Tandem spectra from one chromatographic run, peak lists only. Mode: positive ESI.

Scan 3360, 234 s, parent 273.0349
m/z,интенсивность
68.035,0.333
76.028,0.667
80.967,0.333
83.930,0.333
98.982,1.000
114.869,0.333
130.986,0.333
136.064,0.333
140.950,0.333
149.077,0.667
152.078,0.667
154.937,0.667
175.065,0.333
257.196,0.667

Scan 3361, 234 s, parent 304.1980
m/z,интенсивность
45.980,0.057
49.032,0.057
69.075,0.057
74.061,0.170
86.099,1.000
91.057,0.057
98.976,0.057
104.999,0.057
121.063,0.057
142.127,0.226
152.106,0.113
154.079,0.057
173.094,0.113
191.103,0.226

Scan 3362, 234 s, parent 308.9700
m/z,интенсивность
42.038,0.184
46.067,0.184
59.062,1.000
86.104,0.184
98.974,0.184
112.065,0.184
128.990,0.184
131.945,0.184
142.036,0.184
143.038,0.184
183.006,0.368
191.033,0.368
194.930,0.368
236.946,0.368

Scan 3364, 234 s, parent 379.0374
m/z,интенсивность
96.077,0.333
120.086,0.333
153.949,0.333
172.882,0.333
179.080,0.333
184.998,0.333
191.027,0.667
196.954,0.333
204.040,1.000
214.957,1.000
226.915,0.333
232.954,0.333
236.948,0.333
242.934,0.333

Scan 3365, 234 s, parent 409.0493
m/z,интенсивность
46.996,0.333
120.970,0.333
122.072,0.333
166.096,0.333
193.248,0.333
195.008,0.333
201.864,0.333
214.967,0.333
226.965,0.333
227.078,0.333
232.975,0.333
237.175,0.333
254.117,0.333
288.084,1.000

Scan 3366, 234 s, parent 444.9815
m/z,интенсивность
170.927,0.124
193.057,0.124
204.032,0.124
207.127,0.124
214.158,0.124
214.961,0.124
223.223,0.124
230.125,0.124
256.797,0.124
256.962,0.124
270.925,0.247
292.970,0.247
312.935,1.000
384.974,0.371

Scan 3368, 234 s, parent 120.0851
m/z,интенсивность
51.025,0.045
53.041,0.099
65.041,0.041
77.040,1.000
91.059,0.372
93.073,0.042
102.049,0.066
103.058,0.898
105.048,0.076
118.066,0.030
120.081,0.087

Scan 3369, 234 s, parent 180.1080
m/z,интенсивность
45.034,0.286
50.013,0.072
51.024,0.072
53.038,0.215
56.965,0.358
77.040,0.661
91.055,0.675
102.049,0.143
103.055,1.000
105.050,0.143
120.083,0.286
122.100,0.143
135.108,0.395
180.107,0.836

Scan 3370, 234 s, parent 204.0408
m/z,интенсивность
56.967,0.240
62.932,0.160
65.964,0.319
67.982,1.000
71.067,0.160
81.998,0.240
84.047,0.160
96.048,0.160
102.971,0.671
103.958,0.160
120.074,0.160
159.015,0.240
186.028,0.240
190.023,0.399

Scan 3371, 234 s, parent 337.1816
m/z,интенсивность
56.962,0.028
59.062,0.028
65.967,0.028
78.985,0.057
81.044,0.028
102.956,0.028
120.083,0.028
122.073,0.285
144.972,0.057
154.088,0.114
182.089,0.085
190.032,0.057
198.102,1.000
216.110,0.432

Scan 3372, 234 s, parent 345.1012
m/z,интенсивность
70.046,0.250
71.054,0.250
72.082,0.750
73.088,0.500
89.057,0.250
98.985,0.250
112.922,0.500
116.073,0.500
122.079,0.250
182.089,0.500
198.104,1.000
198.965,0.500
216.118,0.750
345.104,0.750

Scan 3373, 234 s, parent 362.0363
m/z,интенсивность
63.962,0.070
86.096,0.070
98.976,0.070
102.967,0.070
117.076,0.070
120.089,0.070
147.082,0.070
154.935,0.209
172.944,0.139
214.955,0.967
260.967,0.139
269.972,0.348
270.978,1.000
362.031,0.348

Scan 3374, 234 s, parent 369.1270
m/z,интенсивность
56.965,0.051
67.980,0.050
120.081,0.066
147.015,0.102
160.048,0.056
165.025,0.049
176.043,0.111
186.026,0.091
204.040,1.000
214.959,0.034
222.049,0.031
286.995,0.026
351.109,0.026
369.125,0.056

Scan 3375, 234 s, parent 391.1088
m/z,интенсивность
56.964,0.062
57.074,0.062
67.979,0.094
105.959,0.062
120.085,0.062
147.017,0.062
149.026,0.243
160.994,0.062
176.041,0.062
198.977,0.094
204.038,0.425
244.042,0.094
300.049,0.240
391.112,1.000

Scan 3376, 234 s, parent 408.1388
m/z,интенсивность
120.085,0.062
156.013,0.041
166.092,0.041
186.028,0.041
199.064,0.041
204.034,0.127
208.101,0.041
216.042,0.041
226.111,0.041
243.052,1.000
244.013,0.041
261.064,0.083
363.113,0.103
391.109,0.124

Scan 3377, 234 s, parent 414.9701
m/z,интенсивность
166.094,0.200
168.158,0.200
184.013,0.200
189.051,0.200
190.065,0.400
202.076,0.200
204.038,0.800
209.033,0.200
214.959,0.400
232.071,0.200
243.063,0.600
250.001,0.400
256.973,1.000
355.144,0.400

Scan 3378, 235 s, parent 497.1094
m/z,интенсивность
52.041,0.069
72.100,0.069
87.118,0.069
105.083,0.069
182.176,0.069
210.050,0.069
217.275,0.069
256.975,0.208
312.274,0.139
315.005,0.208
317.048,0.139
377.068,0.139
425.082,0.139
497.103,1.000

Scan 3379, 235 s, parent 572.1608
m/z,интенсивность
67.022,0.007
76.023,0.022
113.900,0.007
120.080,0.007
166.087,0.007
176.786,0.007
203.952,0.007
340.294,0.014
388.093,0.014
425.076,0.014
480.078,0.014
481.113,0.029
512.152,0.014
572.160,1.000

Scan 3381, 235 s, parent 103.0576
m/z,интенсивность
50.017,0.034
51.025,0.266
53.042,0.093
77.041,1.000
103.057,0.112

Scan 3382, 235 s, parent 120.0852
m/z,интенсивность
42.034,0.026
51.023,0.045
53.040,0.070
65.040,0.039
77.040,1.000
91.056,0.329
93.071,0.034
102.051,0.032
103.057,0.937
105.048,0.042
118.071,0.023
120.083,0.070

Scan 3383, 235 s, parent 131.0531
m/z,интенсивность
51.025,0.059
53.041,0.230
65.043,0.030
77.040,0.833
81.033,0.030
91.056,0.384
93.072,0.044
102.049,0.074
103.058,1.000
105.048,0.100
118.074,0.030
119.076,0.059
120.085,0.074

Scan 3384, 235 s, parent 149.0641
m/z,интенсивность
48.966,0.036
51.022,0.107
53.041,0.107
65.040,0.438
77.040,0.810
79.056,0.572
81.035,0.036
91.057,0.178
91.938,0.036
93.069,0.178
102.052,0.071
103.057,1.000
105.048,0.107
121.035,0.143

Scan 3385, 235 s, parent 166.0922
m/z,интенсивность
77.041,0.111
79.056,0.085
91.057,0.061
93.072,0.110
103.057,0.855
107.053,0.023
120.086,1.000

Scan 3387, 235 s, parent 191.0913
m/z,интенсивность
42.034,0.150
56.049,1.000
59.062,0.056
61.011,0.560
85.029,0.056
87.029,0.269
97.077,0.139
104.054,0.324
115.058,0.067
118.068,0.334
133.034,0.137
143.077,0.104
144.085,0.056
146.064,0.106

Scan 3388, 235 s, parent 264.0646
m/z,интенсивность
56.966,0.355
67.983,1.000
72.963,0.107
81.996,0.082
98.978,0.467
147.017,0.556
158.030,0.187
160.048,0.194
174.026,0.115
176.045,0.447
186.030,0.420
190.021,0.241
204.041,0.559
205.011,0.094

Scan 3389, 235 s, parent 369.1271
m/z,интенсивность
56.965,0.045
67.982,0.076
120.083,0.053
147.015,0.097
160.046,0.040
166.092,0.026
176.043,0.106
186.032,0.080
190.023,0.024
204.041,1.000
222.049,0.071
369.131,0.054

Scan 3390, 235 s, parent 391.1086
m/z,интенсивность
120.089,0.075
147.014,0.056
149.033,0.133
172.013,0.056
174.033,0.056
176.043,0.148
186.030,0.111
190.025,0.056
204.041,0.979
222.049,0.155
226.022,0.056
299.052,0.056
300.051,0.176
391.109,1.000

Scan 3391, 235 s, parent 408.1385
m/z,интенсивность
156.017,0.028
186.026,0.024
197.041,0.032
204.041,0.094
243.053,1.000
261.063,0.041
363.113,0.039
391.112,0.036
408.139,0.040

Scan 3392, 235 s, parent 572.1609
m/z,интенсивность
156.015,0.011
166.091,0.011
184.015,0.011
197.049,0.011
204.043,0.011
243.051,0.084
261.065,0.022
277.064,0.011
363.118,0.017
388.102,0.011
425.077,0.017
480.087,0.017
481.101,0.028
572.157,1.000

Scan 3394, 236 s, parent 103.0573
m/z,интенсивность
50.018,0.058
51.024,0.317
53.041,0.099
77.042,1.000
103.058,0.112

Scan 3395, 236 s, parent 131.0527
m/z,интенсивность
45.005,0.059
50.018,0.059
51.024,0.148
53.042,0.119
54.997,0.030
61.078,0.030
70.067,0.030
71.070,0.030
73.046,0.030
77.040,1.000
81.042,0.030
102.048,0.059
103.058,0.570
105.048,0.059

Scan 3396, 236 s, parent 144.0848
m/z,интенсивность
44.034,0.061
51.022,0.061
65.044,0.122
77.039,0.245
84.086,0.122
91.056,0.521
103.055,0.306
115.059,0.908
116.055,0.183
117.073,0.645
127.063,0.122
128.051,0.183
142.070,0.183
144.089,1.000

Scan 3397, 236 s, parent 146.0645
m/z,интенсивность
56.053,0.021
57.059,0.021
58.996,0.062
62.933,0.021
65.041,0.042
69.072,0.042
72.083,0.083
84.041,0.021
91.056,1.000
100.028,0.042
117.061,0.330
118.068,0.524
128.048,0.042
144.080,0.042

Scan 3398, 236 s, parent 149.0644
m/z,интенсивность
43.017,0.034
50.016,0.034
51.022,0.067
53.040,0.134
65.042,0.349
77.041,1.000
79.056,0.477
91.056,0.134
93.072,0.168
103.058,0.551
103.963,0.067
118.066,0.067
121.030,0.101
132.018,0.067

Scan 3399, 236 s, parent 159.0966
m/z,интенсивность
54.988,0.046
91.056,0.058
98.976,0.307
103.058,0.058
105.074,0.092
115.058,1.000
116.052,0.177
117.061,0.944
130.069,0.669
131.080,0.084
132.085,0.934
140.054,0.058
142.068,0.401
159.093,0.108

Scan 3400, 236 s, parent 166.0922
m/z,интенсивность
77.041,0.113
79.056,0.069
91.057,0.056
93.072,0.100
103.057,0.826
107.053,0.020
120.086,1.000

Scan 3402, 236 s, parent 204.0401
m/z,интенсивность
56.967,0.143
62.930,0.143
67.982,0.567
82.000,0.114
91.057,0.143
102.970,0.148
115.059,0.222
117.071,0.143
118.068,1.000
142.070,0.164
143.080,0.333
144.094,0.114
146.064,0.412
170.066,0.161

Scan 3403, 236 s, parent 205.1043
m/z,интенсивность
91.057,0.040
115.058,0.064
117.071,0.036
118.069,1.000
130.069,0.056
132.085,0.132
142.070,0.081
143.078,0.121
144.085,0.229
146.066,0.769
159.097,0.051
170.066,0.077
188.077,0.030

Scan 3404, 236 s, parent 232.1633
m/z,интенсивность
60.082,0.035
85.032,1.000

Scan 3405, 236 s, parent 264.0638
m/z,интенсивность
56.966,0.039
60.084,0.026
67.980,0.119
85.030,1.000
98.978,0.049
144.109,0.024
147.015,0.052
160.048,0.042
176.043,0.043
186.030,0.054
190.027,0.034
204.042,0.062

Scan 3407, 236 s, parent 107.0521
m/z,интенсивность
45.055,0.063
50.015,0.063
51.023,0.147
53.041,0.367
54.029,0.063
57.918,0.063
58.077,0.063
59.057,0.063
63.078,0.063
63.982,0.063
77.042,1.000
79.056,0.294
95.092,0.073
105.050,0.073

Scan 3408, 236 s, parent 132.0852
m/z,интенсивность
44.052,0.217
62.934,0.217
77.041,0.434
78.044,0.326
79.059,0.326
89.038,0.217
90.052,0.217
93.060,0.217
103.060,0.217
105.073,0.434
115.059,0.434
117.059,1.000
130.071,0.217
132.082,0.542

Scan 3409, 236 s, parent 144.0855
m/z,интенсивность
43.956,0.095
56.048,0.095
58.980,0.191
84.083,0.095
89.037,0.095
91.055,0.295
103.057,0.191
115.056,0.368
116.067,0.095
117.073,0.567
118.068,0.095
127.059,0.191
128.064,0.143
144.085,1.000

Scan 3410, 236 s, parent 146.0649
m/z,интенсивность
55.055,0.042
59.000,0.042
62.930,0.021
65.042,0.062
72.081,0.021
84.085,0.021
89.040,0.021
90.053,0.021
91.055,1.000
100.022,0.042
101.030,0.021
117.059,0.283
118.065,0.354
146.062,0.042

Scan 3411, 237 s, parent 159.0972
m/z,интенсивность
54.987,0.232
90.048,0.041
91.055,0.041
98.976,0.230
103.054,0.041
105.076,0.052
115.058,0.674
116.055,0.071
117.061,0.968
130.068,0.680
132.085,1.000
140.052,0.073
142.070,0.434
159.097,0.172

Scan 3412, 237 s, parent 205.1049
m/z,интенсивность
91.057,0.043
115.058,0.060
117.071,0.033
118.069,1.000
130.069,0.049
132.085,0.137
142.070,0.079
143.077,0.113
144.087,0.201
146.066,0.697
159.097,0.052
170.066,0.082
188.077,0.037

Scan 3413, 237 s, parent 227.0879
m/z,интенсивность
74.024,0.032
91.056,0.062
115.056,0.096
117.061,0.064
118.068,1.000
130.068,0.038
132.085,0.237
142.068,0.086
143.077,0.253
144.085,0.400
146.064,0.824
159.100,0.082
170.064,0.117
188.077,0.062

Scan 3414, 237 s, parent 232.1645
m/z,интенсивность
60.083,0.059
85.033,1.000
144.107,0.020

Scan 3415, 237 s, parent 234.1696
m/z,интенсивность
60.083,0.038
85.030,1.000
86.033,0.110
87.034,0.133

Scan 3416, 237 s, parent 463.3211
m/z,интенсивность
85.032,0.096
173.085,0.055
232.165,1.000

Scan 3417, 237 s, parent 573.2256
m/z,интенсивность
85.032,0.023
173.089,0.023
188.077,0.084
205.102,0.038
232.161,0.890
243.050,0.200
261.062,0.030
369.123,0.030
391.115,0.044
408.139,1.000
447.154,0.023

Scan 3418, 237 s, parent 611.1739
m/z,интенсивность
102.933,0.014
222.089,0.014
243.055,0.014
282.062,0.014
355.073,0.021
356.077,0.034
369.131,0.014
408.139,0.102
427.116,0.014
446.094,0.034
490.075,0.014
528.634,0.027
573.179,0.027
611.170,1.000

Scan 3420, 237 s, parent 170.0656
m/z,интенсивность
56.968,0.331
59.058,0.083
68.051,0.165
89.042,0.083
92.062,0.083
93.062,0.083
96.047,0.083
99.105,0.083
101.052,0.083
111.094,0.083
115.057,1.000
116.057,0.083
124.089,0.083
142.071,0.248

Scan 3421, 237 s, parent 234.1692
m/z,интенсивность
57.035,0.027
60.082,0.084
71.051,0.029
85.030,1.000
86.032,0.453
87.035,0.759
144.104,0.023
145.106,0.021

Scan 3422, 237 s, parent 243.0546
m/z,интенсивность
56.967,0.152
82.002,0.152
84.003,0.152
85.032,1.000
86.036,0.393
87.036,0.444
98.978,0.228
99.983,0.152
156.013,0.380
161.093,0.152
191.163,0.152
197.047,0.304
199.999,0.152
229.036,0.152

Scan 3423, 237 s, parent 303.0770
m/z,интенсивность
67.983,0.085
81.996,0.106
98.979,0.129
156.016,0.365
170.036,0.106
184.011,0.126
186.029,0.159
195.030,0.133
197.045,0.474
199.056,0.146
204.046,0.106
225.040,0.106
229.036,0.117
243.052,1.000

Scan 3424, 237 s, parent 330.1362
m/z,интенсивность
56.965,0.027
58.065,0.027
85.000,0.027
86.087,0.027
98.978,1.000
120.086,0.054
127.010,0.081
156.021,0.054
183.002,0.454
188.055,0.081
198.969,0.054
227.073,0.081
229.049,0.081
243.054,0.081

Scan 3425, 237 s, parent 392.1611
m/z,интенсивность
95.975,0.295
98.980,0.442
120.081,0.737
133.084,0.295
149.029,0.295
150.027,0.295
182.998,0.295
188.061,0.853
206.064,0.295
226.957,0.295
228.018,1.000
302.011,0.442
320.025,0.737
375.140,0.589

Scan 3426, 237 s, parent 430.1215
m/z,интенсивность
120.086,0.240
149.029,0.120
188.061,0.240
204.040,0.989
205.043,1.000
228.021,0.240
265.030,0.480
300.053,0.240
332.040,0.240
338.052,0.240
339.071,0.240
370.127,0.857
412.117,0.240
413.093,0.240

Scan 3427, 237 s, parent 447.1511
m/z,интенсивность
57.071,0.028
85.103,0.028
149.026,0.028
168.010,0.028
178.026,0.028
186.022,0.028
197.043,0.028
199.060,0.028
225.045,0.028
243.050,1.000
261.064,0.069
316.070,0.140
402.127,0.129
430.117,0.155

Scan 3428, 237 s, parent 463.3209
m/z,интенсивность
85.030,0.071
173.086,0.048
232.163,1.000

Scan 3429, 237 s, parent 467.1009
m/z,интенсивность
85.030,0.056
173.092,0.030
232.163,1.000
375.031,0.020
376.034,0.036
467.103,0.151

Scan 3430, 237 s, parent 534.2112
m/z,интенсивность
166.094,0.063
204.040,0.180
271.012,0.032
351.105,0.047
369.127,1.000
467.100,0.063
519.678,0.032

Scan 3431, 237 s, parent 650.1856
m/z,интенсивность
117.127,0.020
119.070,0.020
127.092,0.020
136.954,0.020
149.130,0.020
194.003,0.020
199.977,0.020
204.038,0.040
326.389,0.040
369.125,0.080
419.211,0.080
485.109,0.040
632.376,0.040
650.180,1.000

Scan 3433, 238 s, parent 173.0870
m/z,интенсивность
40.907,0.286
42.943,0.286
43.057,0.286
44.026,0.286
45.020,0.286
69.961,0.333
78.017,0.333
83.001,0.333
85.030,1.000
86.101,0.333
98.996,0.333
112.930,0.667
117.065,0.667
118.069,0.333

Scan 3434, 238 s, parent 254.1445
m/z,интенсивность
42.018,0.143
59.045,0.143
67.986,0.143
85.006,0.143
87.040,0.143
89.035,0.983
100.116,0.143
120.086,1.000
155.955,0.143
160.048,0.143
166.088,0.143
167.004,0.143
186.027,0.286
191.081,0.143

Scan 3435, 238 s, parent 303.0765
m/z,интенсивность
65.964,0.066
81.998,0.110
98.979,0.227
156.016,0.446
171.007,0.088
184.014,0.088
186.031,0.127
195.034,0.131
197.045,0.270
199.060,0.110
200.007,0.088
204.038,0.155
229.038,0.110
243.054,1.000

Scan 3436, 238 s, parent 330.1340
m/z,интенсивность
98.978,1.000
127.008,0.083
159.004,0.042
183.000,0.454
186.024,0.042
188.071,0.042
197.054,0.042
198.987,0.042
201.050,0.042
226.963,0.042
227.067,0.042
229.051,0.062
243.054,0.042
271.060,0.042

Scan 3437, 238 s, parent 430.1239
m/z,интенсивность
85.962,0.045
90.007,0.045
98.980,0.180
120.081,0.045
140.976,0.090
188.072,0.090
204.040,0.180
205.047,0.135
216.897,0.090
265.062,0.135
300.048,0.090
339.065,0.180
370.127,0.180
430.120,1.000

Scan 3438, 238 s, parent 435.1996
m/z,интенсивность
56.969,0.038
60.082,0.076
100.118,0.076
120.089,0.038
204.040,1.000
222.046,0.076
232.165,0.114
244.116,0.076
288.066,0.191
332.027,0.114
375.140,0.076
376.129,0.190
377.149,0.076
430.106,0.114

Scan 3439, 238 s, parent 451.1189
m/z,интенсивность
85.032,0.183
86.087,0.183
89.986,0.183
120.084,0.550
149.058,0.183
166.090,0.367
204.042,0.367
244.050,0.367
331.088,0.367
360.063,0.550
376.129,0.367
391.116,1.000
415.083,0.367
451.120,0.917

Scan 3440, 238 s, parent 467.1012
m/z,интенсивность
87.980,0.036
120.080,0.036
181.912,0.036
188.078,0.036
213.787,0.036
243.059,0.073
244.056,0.073
302.018,0.073
320.030,0.109
333.091,0.073
338.044,0.073
375.140,0.073
376.047,0.223
467.097,1.000

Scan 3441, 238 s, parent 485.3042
m/z,интенсивность
45.004,0.033
52.913,0.033
105.127,0.033
107.013,0.033
138.059,0.033
158.089,0.033
164.823,0.033
195.069,1.000
201.249,0.033
254.146,0.584
320.038,0.067
327.045,0.033
411.196,0.067
467.109,0.133

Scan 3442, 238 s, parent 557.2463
m/z,интенсивность
44.058,0.055
113.072,0.055
116.103,0.055
188.061,0.055
189.084,0.055
193.889,0.055
195.065,0.110
204.170,0.055
254.142,0.110
290.272,0.055
353.149,0.110
375.135,0.221
392.168,1.000
497.102,0.166

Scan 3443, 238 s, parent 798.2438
m/z,интенсивность
68.059,0.067
85.978,0.067
249.077,0.067
274.957,0.134
375.124,0.067
379.467,0.067
392.165,0.067
466.496,0.067
497.087,0.067
542.013,0.067
557.174,0.067
557.649,0.067
633.161,0.134
798.237,1.000

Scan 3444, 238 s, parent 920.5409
m/z,интенсивность
148.131,0.201
190.206,0.201
192.110,0.201
315.261,0.201
458.243,0.201
464.925,0.201
518.490,0.201
530.327,0.201
689.381,0.603
696.091,0.201
716.174,0.201
798.261,0.402
837.754,0.402
920.542,1.000

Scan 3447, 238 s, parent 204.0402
m/z,интенсивность
50.015,0.128
51.022,0.128
53.043,0.128
56.965,0.192
67.981,1.000
71.953,0.192
77.041,0.321
82.001,0.257
91.055,0.257
96.050,0.321
102.048,0.192
103.058,0.688
158.036,0.257
190.022,0.321

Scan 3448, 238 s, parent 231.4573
m/z,интенсивность
60.082,0.034
85.030,1.000
144.107,0.022

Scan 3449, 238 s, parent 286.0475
m/z,интенсивность
56.966,0.090
60.085,0.054
67.981,0.228
71.051,0.036
85.030,1.000
147.013,0.147
160.051,0.090
174.029,0.072
176.043,0.245
186.031,0.115
190.026,0.054
198.965,0.054
204.042,0.559
222.051,0.054

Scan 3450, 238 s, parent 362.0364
m/z,интенсивность
56.968,0.058
145.081,0.058
154.946,0.058
172.950,0.116
176.046,0.116
186.033,0.058
196.950,0.058
204.040,0.058
214.963,1.000
244.055,0.087
260.960,0.087
269.970,0.210
270.975,0.576
362.037,0.229

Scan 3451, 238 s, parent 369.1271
m/z,интенсивность
56.966,0.049
67.983,0.049
120.084,0.036
147.013,0.091
160.048,0.057
174.031,0.027
176.043,0.121
186.028,0.067
204.040,1.000
214.961,0.098
222.048,0.068
236.943,0.042
286.985,0.043
369.125,0.085

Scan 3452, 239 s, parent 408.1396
m/z,интенсивность
156.015,0.041
186.030,0.045
197.047,0.026
204.042,0.158
213.042,0.026
243.052,1.000
261.064,0.078
277.061,0.026
363.110,0.043
391.114,0.032
408.144,0.032

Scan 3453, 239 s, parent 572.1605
m/z,интенсивность
171.081,0.015
179.058,0.015
185.185,0.015
190.212,0.015
194.083,0.015
195.036,0.015
202.215,0.015
204.028,0.015
222.009,0.015
223.128,0.015
243.052,0.232
407.074,0.030
481.088,0.030
572.156,1.000

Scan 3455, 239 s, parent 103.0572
m/z,интенсивность
43.956,0.040
50.015,0.032
51.024,0.262
53.039,0.098
58.978,0.027
75.946,0.021
77.040,1.000
103.058,0.067

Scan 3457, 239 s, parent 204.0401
m/z,интенсивность
56.965,0.406
65.968,0.118
67.981,1.000
81.998,0.168
84.048,0.154
96.047,0.290
102.971,0.612
118.068,0.204
130.069,0.179
138.061,0.184
144.068,0.100
144.971,0.095
186.028,0.150
190.024,0.241

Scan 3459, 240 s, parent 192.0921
m/z,интенсивность
45.035,0.102
56.050,0.564
57.036,0.062
74.062,1.000
84.046,0.136
102.058,0.133
120.071,0.038

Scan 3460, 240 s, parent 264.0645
m/z,интенсивность
56.966,0.329
67.983,1.000
72.962,0.079
81.998,0.119
98.978,0.452
145.001,0.073
147.017,0.458
158.035,0.138
160.048,0.301
174.029,0.140
176.045,0.401
186.028,0.442
190.023,0.313
204.040,0.598

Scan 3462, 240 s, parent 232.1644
m/z,интенсивность
60.083,0.031
85.032,1.000

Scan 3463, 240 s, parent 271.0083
m/z,интенсивность
56.965,0.030
60.083,0.029
85.030,1.000
97.996,0.047
98.978,0.038
100.993,0.044
126.025,0.107
128.991,0.052
134.065,0.021
152.075,0.046
168.001,0.025
170.018,0.168
198.985,0.030

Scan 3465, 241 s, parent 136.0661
m/z,интенсивность
40.021,0.038
41.919,0.038
42.945,0.038
65.012,0.044
67.031,0.044
71.088,0.044
77.048,0.044
91.063,0.044
92.029,0.219
94.045,0.176
95.064,0.044
109.057,0.088
119.038,1.000
136.067,0.338

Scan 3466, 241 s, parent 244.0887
m/z,интенсивность
61.935,0.068
68.050,0.068
78.952,0.068
82.013,0.068
82.999,0.136
85.032,0.271
101.013,0.339
101.953,0.136
111.006,0.136
112.055,1.000
112.928,0.136
138.008,0.136
143.041,0.136
226.079,0.136

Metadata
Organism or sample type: Homo sapiens
Instrument: ABI Sciex 6600 TripleTOF
Strain: MCF-7
Material: breast cancer cells
Genotype: wild type
This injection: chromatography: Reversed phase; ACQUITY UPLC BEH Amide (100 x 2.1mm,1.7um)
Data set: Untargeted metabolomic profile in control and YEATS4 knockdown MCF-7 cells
